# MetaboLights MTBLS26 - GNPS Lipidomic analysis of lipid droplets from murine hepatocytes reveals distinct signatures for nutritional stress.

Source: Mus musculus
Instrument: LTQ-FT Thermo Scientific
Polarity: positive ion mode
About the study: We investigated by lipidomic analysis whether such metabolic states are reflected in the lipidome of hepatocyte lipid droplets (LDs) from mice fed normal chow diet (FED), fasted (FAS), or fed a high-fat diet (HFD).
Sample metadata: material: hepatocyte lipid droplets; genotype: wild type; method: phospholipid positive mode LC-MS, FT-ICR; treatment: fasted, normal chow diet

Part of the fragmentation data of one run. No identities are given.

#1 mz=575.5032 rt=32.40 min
{134.9867, 251}
{149.1364, 254}
{237.1248, 288}
{245.2131, 252}
{263.2754, 788}
{265.2841, 344}
{313.2300, 915}
{319.2070, 1000}
{339.3665, 412}
{501.5469, 247}

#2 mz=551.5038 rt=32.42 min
{137.1333, 86}
{165.0930, 63}
{221.1114, 134}
{239.1998, 1000}
{337.9039, 78}
{482.7872, 176}
{491.8166, 56}
{532.7130, 82}
{533.4817, 85}
{542.0048, 70}

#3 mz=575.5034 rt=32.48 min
{149.0497, 215}
{237.0798, 282}
{239.1311, 213}
{245.1249, 321}
{263.2322, 445}
{265.2433, 294}
{313.1972, 1000}
{319.2066, 992}
{339.3531, 308}
{501.4669, 223}

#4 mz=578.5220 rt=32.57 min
{135.0910, 186}
{239.0443, 362}
{239.9716, 218}
{247.2477, 317}
{248.2586, 254}
{265.1829, 1000}
{266.2359, 675}
{313.2875, 300}
{314.3023, 346}
{504.4217, 137}

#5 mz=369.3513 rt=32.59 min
{135.0241, 617}
{147.0383, 535}
{161.0529, 794}
{189.0539, 443}
{203.1048, 530}
{233.2432, 639}
{243.1360, 1000}
{257.1454, 525}
{259.1574, 580}
{287.1866, 626}

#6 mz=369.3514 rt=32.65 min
{134.9832, 680}
{146.9986, 613}
{161.0409, 716}
{189.0899, 518}
{203.1038, 554}
{233.1042, 717}
{243.1954, 1000}
{257.1995, 539}
{259.1533, 627}
{287.1962, 604}

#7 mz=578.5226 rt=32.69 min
{135.1107, 190}
{149.0964, 128}
{221.1895, 133}
{239.1313, 251}
{240.1172, 237}
{247.2227, 273}
{265.2055, 1000}
{266.1761, 666}
{322.3408, 206}
{504.5922, 115}

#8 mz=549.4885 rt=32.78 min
{135.1498, 278}
{211.1937, 149}
{219.2355, 278}
{237.2286, 1000}
{239.2027, 225}
{265.3030, 355}
{293.2479, 194}
{313.2248, 688}
{475.5356, 132}
{530.8864, 145}

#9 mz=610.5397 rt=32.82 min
{221.1053, 47}
{267.0624, 54}
{311.3261, 71}
{313.2135, 289}
{337.1880, 178}
{339.2822, 61}
{354.9750, 1000}
{371.0713, 45}
{575.5286, 348}
{593.3582, 139}

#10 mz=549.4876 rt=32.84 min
{135.0155, 290}
{137.1048, 169}
{149.1151, 184}
{219.1475, 216}
{237.1197, 1000}
{239.0851, 483}
{265.2535, 311}
{285.2281, 138}
{313.1483, 683}
{531.4582, 181}

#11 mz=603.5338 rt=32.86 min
{149.1706, 107}
{163.0345, 75}
{247.2790, 255}
{265.2483, 1000}
{321.3094, 216}
{339.2502, 337}
{529.4720, 151}
{556.9482, 53}
{570.4994, 58}
{585.6666, 112}

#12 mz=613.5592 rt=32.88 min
{313.3308, 435}
{314.3219, 314}
{339.3030, 328}
{340.2938, 573}
{341.3418, 276}
{357.0852, 1000}
{357.9901, 556}
{578.4987, 714}
{595.8580, 950}
{596.6859, 236}

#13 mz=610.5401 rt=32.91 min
{267.1161, 81}
{281.1001, 109}
{313.3029, 366}
{337.2900, 239}
{339.2649, 65}
{354.9482, 1000}
{371.0860, 69}
{575.4054, 446}
{592.8878, 127}
{593.4908, 154}

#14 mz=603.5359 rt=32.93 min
{149.0648, 192}
{151.0389, 71}
{163.1007, 138}
{247.2621, 341}
{265.2542, 1000}
{321.2547, 207}
{339.2229, 400}
{341.2791, 76}
{529.5907, 199}
{585.3438, 155}

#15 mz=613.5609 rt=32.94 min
{313.3302, 499}
{314.1958, 1000}
{339.2356, 534}
{340.2882, 464}
{356.0483, 691}
{357.0777, 478}
{358.0697, 829}
{578.4590, 925}
{595.9670, 791}
{596.5554, 566}

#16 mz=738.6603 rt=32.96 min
{201.1881, 20}
{437.1970, 39}
{439.3270, 865}
{464.2626, 31}
{465.3054, 1000}
{467.4022, 79}
{549.4906, 30}
{577.3451, 602}
{578.1070, 61}
{721.5612, 150}

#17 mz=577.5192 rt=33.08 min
{135.1039, 107}
{149.1869, 94}
{151.0684, 78}
{165.0001, 73}
{239.0710, 276}
{247.2607, 239}
{265.1642, 1000}
{313.3148, 317}
{321.2265, 174}
{503.4510, 98}

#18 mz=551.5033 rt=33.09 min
{139.1115, 80}
{151.1319, 99}
{165.0992, 154}
{220.2604, 56}
{221.2105, 141}
{239.0268, 1000}
{504.8903, 120}
{532.1703, 59}
{532.8408, 112}
{533.5111, 144}

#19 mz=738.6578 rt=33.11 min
{439.2763, 799}
{464.2825, 13}
{465.3179, 1000}
{466.4128, 18}
{467.3962, 54}
{479.6868, 16}
{577.3884, 544}
{597.9601, 11}
{720.9085, 18}
{721.5458, 105}

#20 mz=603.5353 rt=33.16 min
{149.1429, 121}
{247.2783, 318}
{265.1620, 1000}
{321.2618, 122}
{339.3159, 439}
{367.1055, 39}
{440.5278, 56}
{529.3741, 183}
{534.7358, 42}
{557.8749, 58}

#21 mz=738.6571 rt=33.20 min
{439.4299, 996}
{440.4417, 30}
{465.3309, 1000}
{467.4522, 60}
{523.5307, 22}
{549.4606, 26}
{577.4155, 709}
{693.0361, 22}
{720.9703, 38}
{721.5828, 213}

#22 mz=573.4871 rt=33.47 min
{163.1264, 396}
{219.1752, 471}
{237.1974, 649}
{263.2109, 917}
{311.2557, 1000}
{313.3909, 462}
{319.3409, 536}
{337.2148, 574}
{339.3621, 323}
{499.4549, 603}

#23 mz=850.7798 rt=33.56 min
{549.5426, 21}
{551.5417, 300}
{553.3580, 17}
{576.5666, 108}
{577.4370, 1000}
{578.4833, 29}
{579.5430, 80}
{654.9895, 22}
{833.7555, 65}
{835.5594, 29}

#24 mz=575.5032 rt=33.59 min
{149.1148, 324}
{162.9713, 206}
{237.2389, 322}
{245.1858, 369}
{263.2009, 828}
{265.1828, 419}
{313.2948, 926}
{319.2691, 1000}
{339.2303, 314}
{501.4772, 314}

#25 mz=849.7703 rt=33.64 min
{549.5074, 278}
{550.3803, 514}
{551.4307, 175}
{552.4297, 264}
{575.5170, 656}
{576.4385, 1000}
{577.4816, 256}
{578.5646, 459}
{604.5945, 95}
{832.7217, 267}

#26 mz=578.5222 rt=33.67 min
{149.0413, 135}
{165.0482, 147}
{239.1339, 410}
{240.1869, 138}
{247.2335, 257}
{265.2235, 1000}
{266.1444, 841}
{313.2693, 256}
{314.2581, 216}
{322.2892, 190}

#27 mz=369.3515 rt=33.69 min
{134.9812, 728}
{147.0128, 695}
{161.0386, 844}
{189.0762, 518}
{203.2097, 430}
{233.1670, 800}
{243.1075, 1000}
{257.2104, 608}
{259.1580, 476}
{287.1379, 562}

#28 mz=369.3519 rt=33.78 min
{135.0249, 675}
{146.9906, 596}
{161.0686, 645}
{189.1373, 589}
{203.0686, 611}
{233.1595, 688}
{243.1093, 1000}
{257.1459, 519}
{259.1525, 644}
{287.1810, 630}

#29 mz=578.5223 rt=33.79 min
{151.1335, 122}
{239.0841, 366}
{240.1702, 252}
{247.2936, 237}
{248.2956, 237}
{265.1731, 1000}
{266.2822, 863}
{313.3257, 222}
{314.3611, 251}
{504.4794, 147}

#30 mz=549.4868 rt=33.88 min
{135.0832, 168}
{149.0757, 233}
{151.0950, 78}
{211.1554, 93}
{219.2207, 406}
{237.1128, 1000}
{239.1617, 334}
{265.1803, 440}
{475.3651, 115}
{520.7041, 125}

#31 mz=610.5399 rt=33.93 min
{221.1464, 54}
{311.3058, 126}
{313.2231, 344}
{337.1879, 204}
{339.3333, 79}
{354.9672, 1000}
{371.0285, 86}
{575.4333, 470}
{592.5278, 75}
{593.3217, 142}

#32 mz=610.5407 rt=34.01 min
{221.1230, 50}
{267.0562, 64}
{281.0239, 49}
{313.1712, 370}
{337.2870, 167}
{339.3546, 64}
{354.9492, 1000}
{575.4604, 377}
{592.7880, 119}
{593.3795, 132}

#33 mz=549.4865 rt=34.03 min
{135.1180, 184}
{137.1203, 241}
{149.1633, 221}
{211.1185, 215}
{219.2295, 465}
{237.0912, 1000}
{239.1154, 484}
{265.3090, 592}
{313.3049, 849}
{475.5596, 209}

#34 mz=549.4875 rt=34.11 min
{137.0197, 214}
{210.9866, 207}
{219.1714, 470}
{237.2365, 1000}
{239.1176, 556}
{247.2391, 203}
{265.2144, 409}
{293.3137, 225}
{313.2347, 995}
{531.3740, 345}

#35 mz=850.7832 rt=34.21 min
{549.5056, 25}
{550.6155, 56}
{551.5287, 385}
{552.3250, 24}
{576.3267, 88}
{577.4435, 1000}
{578.5234, 102}
{833.6767, 65}

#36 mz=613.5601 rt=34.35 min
{313.1601, 443}
{314.1489, 528}
{339.3076, 382}
{340.3106, 521}
{356.0860, 347}
{357.1118, 509}
{358.1435, 382}
{452.2656, 177}
{578.3328, 689}
{596.2214, 1000}

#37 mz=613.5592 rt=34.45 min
{313.2930, 479}
{314.3301, 614}
{339.2931, 318}
{340.2646, 317}
{355.0925, 349}
{356.0857, 237}
{357.1100, 449}
{358.0589, 404}
{578.5073, 1000}
{596.1124, 450}

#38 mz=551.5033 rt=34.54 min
{151.0108, 45}
{239.0857, 1000}
{295.2468, 73}
{297.0496, 42}
{390.9089, 43}
{405.0036, 38}
{482.9042, 37}
{505.1965, 51}
{516.6761, 44}
{533.4126, 123}

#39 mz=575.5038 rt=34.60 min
{149.0645, 204}
{175.1606, 209}
{237.2619, 217}
{245.2599, 412}
{263.1310, 548}
{265.1615, 259}
{313.2147, 1000}
{319.2720, 883}
{339.1854, 284}
{501.5689, 252}

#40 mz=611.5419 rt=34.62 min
{267.0429, 106}
{268.1168, 119}
{313.2502, 211}
{314.3553, 231}
{337.2370, 126}
{338.2063, 115}
{355.0848, 590}
{355.9867, 1000}
{576.4976, 360}
{594.2348, 150}

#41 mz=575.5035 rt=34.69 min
{149.1279, 188}
{237.1828, 240}
{239.1667, 188}
{245.2493, 305}
{263.2194, 522}
{265.3014, 271}
{313.1897, 934}
{319.2007, 1000}
{339.3569, 301}
{501.6090, 302}

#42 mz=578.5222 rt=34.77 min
{239.0775, 544}
{240.1310, 298}
{247.3034, 295}
{248.2193, 293}
{265.2284, 1000}
{266.1979, 867}
{313.3334, 326}
{314.3109, 251}
{322.3824, 184}
{504.5006, 192}

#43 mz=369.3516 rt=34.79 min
{134.9852, 650}
{147.0300, 513}
{161.0527, 699}
{189.0546, 378}
{203.0588, 490}
{233.0851, 585}
{243.1230, 1000}
{257.1445, 480}
{259.1965, 515}
{287.2043, 456}

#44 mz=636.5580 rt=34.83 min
{337.2839, 232}
{339.2415, 202}
{490.6859, 26}
{503.5356, 38}
{561.9577, 21}
{567.9442, 53}
{575.9545, 28}
{600.0527, 21}
{601.4391, 1000}
{619.3834, 899}

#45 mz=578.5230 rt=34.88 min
{149.1738, 139}
{151.0167, 153}
{221.0340, 141}
{239.2251, 333}
{240.0315, 223}
{247.1910, 292}
{265.1977, 1000}
{266.1819, 837}
{313.2097, 234}
{314.1016, 207}

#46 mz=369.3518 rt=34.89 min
{134.9999, 758}
{146.9962, 625}
{161.0656, 819}
{189.0559, 630}
{203.0904, 725}
{233.1028, 793}
{243.1377, 1000}
{257.2577, 500}
{259.1639, 510}
{287.1806, 676}
